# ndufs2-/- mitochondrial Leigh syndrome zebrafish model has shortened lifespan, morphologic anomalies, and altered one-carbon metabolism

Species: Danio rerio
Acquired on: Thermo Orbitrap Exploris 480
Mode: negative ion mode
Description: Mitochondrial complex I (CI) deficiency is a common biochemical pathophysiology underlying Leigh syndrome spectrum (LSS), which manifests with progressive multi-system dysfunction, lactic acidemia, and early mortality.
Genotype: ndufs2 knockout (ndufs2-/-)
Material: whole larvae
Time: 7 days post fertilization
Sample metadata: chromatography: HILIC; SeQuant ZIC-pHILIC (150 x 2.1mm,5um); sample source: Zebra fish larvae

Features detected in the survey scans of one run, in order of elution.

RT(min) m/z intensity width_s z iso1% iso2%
9.63 1152.679 2.0e5 13 - - -
9.63 284.984 2.0e5 12 - - -
9.63 283.462 1.8e5 9 - - -
9.63 447.992 1.7e5 10 - - -
9.63 532.450 1.7e5 9 - - -
9.66 505.999 1.7e6 13 1 10 -
9.66 282.463 1.4e6 14 - - -
9.66 669.971 1.2e6 14 1 42 24
9.66 174.993 7.6e5 19 - - -
9.66 342.470 6.2e5 11 - - -
9.66 546.937 5.1e5 16 2 49 -
9.66 281.965 4.7e5 9 - - -
9.66 1064.917 4.6e5 9 1 81 -
9.66 922.958 4.1e5 6 - - -
9.66 86.829 3.9e5 11 - - -
9.66 334.983 3.7e5 11 - - -
9.66 536.946 3.5e5 10 - - -
9.66 257.240 3.2e5 36 - - -
9.66 325.974 3.0e5 10 - - -
9.66 1093.008 2.7e5 10 - - -
9.66 841.431 2.5e5 10 2 97 -
9.66 142.051 2.3e5 47 - - -
9.66 304.471 2.3e5 14 - - -
9.66 158.924 2.2e5 14 - - -
9.66 98.967 2.2e5 17 - - -
9.66 509.944 2.2e5 7 - - -
9.66 312.965 1.8e5 10 - - -
9.66 300.455 1.6e5 13 - - -
9.66 129.014 1.6e5 37 - - -
9.66 146.996 1.4e5 10 - - -
9.68 535.947 2.2e6 11 2 35 -
9.68 1045.940 1.9e6 11 2 97 -
9.68 261.008 1.4e6 12 - - -
9.68 1035.456 1.3e6 11 2 169 -
9.68 312.465 1.3e6 13 - - -
9.68 789.446 1.3e6 9 1 30 -
9.68 264.976 1.1e6 11 2 29 -
9.68 800.431 8.3e5 9 2 68 -
9.68 549.941 8.3e5 19 - - -
9.68 175.036 7.8e5 10 - - -
